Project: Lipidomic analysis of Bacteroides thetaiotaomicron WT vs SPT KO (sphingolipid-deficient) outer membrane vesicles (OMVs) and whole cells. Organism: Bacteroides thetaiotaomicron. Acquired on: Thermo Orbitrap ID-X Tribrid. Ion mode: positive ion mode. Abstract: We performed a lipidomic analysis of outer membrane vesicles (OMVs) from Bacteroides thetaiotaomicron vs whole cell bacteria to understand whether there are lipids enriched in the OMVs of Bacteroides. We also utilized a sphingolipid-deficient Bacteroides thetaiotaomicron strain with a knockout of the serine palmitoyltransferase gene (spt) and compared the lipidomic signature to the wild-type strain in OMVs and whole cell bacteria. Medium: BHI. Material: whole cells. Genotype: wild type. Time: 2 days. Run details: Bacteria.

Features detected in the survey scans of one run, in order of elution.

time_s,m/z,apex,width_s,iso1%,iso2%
437,545.381,1.4e5,3,-,-
437,814.499,1.2e5,3,99,-
437,674.532,1.1e5,3,-,-
437,709.513,9.8e4,7,54,-
437,536.431,1.7e5,3,34,-
438,541.386,1.8e5,4,36,-
438,536.465,3.1e5,6,30,-
438,693.531,8.0e4,9,85,-
439,688.454,2.2e5,5,-,-
439,702.432,2.1e5,5,42,-
439,718.397,2.0e5,6,41,-
439,586.504,1.2e5,12,-,-
440,598.481,2.6e5,3,39,12
440,740.379,1.1e5,6,35,-
440,663.507,1.7e5,4,47,-
440,656.426,1.0e5,5,34,-
440,454.867,9.9e4,9,-,-
440,726.412,1.9e5,3,37,-
440,338.909,1.3e5,7,-,-
440,766.400,1.2e5,2,31,-
440,685.447,1.2e5,3,25,-
441,720.395,3.2e5,3,34,-
441,788.382,2.1e5,3,34,-
441,282.204,1.1e5,8,21,-
441,427.378,8.9e4,4,29,89
441,856.370,7.6e4,3,-,-
441,695.534,5.3e5,3,38,9
441,452.870,1.2e5,7,-,-
441,386.864,8.0e4,7,-,-
442,443.304,1.4e5,9,16,-
442,324.893,9.4e4,8,-,-
442,256.906,9.0e4,7,-,-
442,482.883,8.1e4,7,-,-
442,569.364,1.4e5,3,37,-
442,859.606,1.3e5,8,-,-
442,468.867,1.1e5,7,61,-
442,414.895,8.7e4,8,-,-
442,513.397,4.8e5,3,37,-
442,563.428,1.0e5,4,38,-
442,846.513,7.9e4,3,64,-
